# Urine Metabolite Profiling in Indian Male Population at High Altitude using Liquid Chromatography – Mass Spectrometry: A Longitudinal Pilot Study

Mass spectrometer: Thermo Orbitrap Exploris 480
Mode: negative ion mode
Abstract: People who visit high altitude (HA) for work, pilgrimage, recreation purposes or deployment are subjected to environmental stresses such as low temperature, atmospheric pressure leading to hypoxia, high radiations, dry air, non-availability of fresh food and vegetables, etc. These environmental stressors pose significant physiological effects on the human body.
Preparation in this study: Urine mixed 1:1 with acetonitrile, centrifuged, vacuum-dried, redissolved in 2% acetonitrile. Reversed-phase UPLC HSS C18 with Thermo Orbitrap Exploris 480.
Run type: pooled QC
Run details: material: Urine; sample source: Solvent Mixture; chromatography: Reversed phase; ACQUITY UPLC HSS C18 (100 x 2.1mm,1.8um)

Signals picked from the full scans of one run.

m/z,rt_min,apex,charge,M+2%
593.1887,6.74,4.1e6,-,-
825.3160,6.74,3.2e6,-,-
835.3572,6.74,3.1e6,-,-
839.2944,6.74,2.6e6,-,-
517.2272,6.74,2.4e6,-,-
801.3157,6.74,2.2e6,-,-
803.3315,6.74,1.9e6,-,-
491.1904,6.75,1.5e7,1,-
640.3314,6.75,1.3e7,-,-
751.3369,6.75,1.0e7,-,-
691.3158,6.75,9.6e6,-,-
481.2425,6.75,8.8e6,-,-
572.2515,6.75,8.4e6,-,-
859.3208,6.75,7.7e6,-,-
257.1021,6.75,6.4e6,-,-
437.1436,6.75,6.3e6,-,-
707.3105,6.75,5.8e6,-,-
805.3109,6.75,4.2e6,-,-
799.3003,6.75,4.2e6,-,-
847.3582,6.75,3.7e6,-,-
833.3786,6.75,3.6e6,-,-
791.3678,6.75,3.5e6,-,-
835.3948,6.75,3.4e6,-,-
285.1697,6.75,3.3e6,-,-
347.1593,6.75,3.3e6,-,-
787.3367,6.75,3.1e6,-,-
773.3578,6.75,3.0e6,-,-
218.9784,6.75,2.7e6,-,-
789.3518,6.75,2.6e6,-,-
793.3468,6.75,2.5e6,-,-
627.1368,6.75,2.0e6,-,-
733.3265,6.75,2.0e6,-,-
425.1259,6.77,1.4e7,1,-
407.0637,6.77,1.2e7,-,-
206.9517,6.77,8.2e6,-,-
429.0481,6.77,5.8e6,-,-
548.3055,6.77,5.6e6,-,-
447.0916,6.77,5.0e6,-,-
229.5366,6.77,3.2e6,-,-
322.1319,6.77,3.1e6,-,-
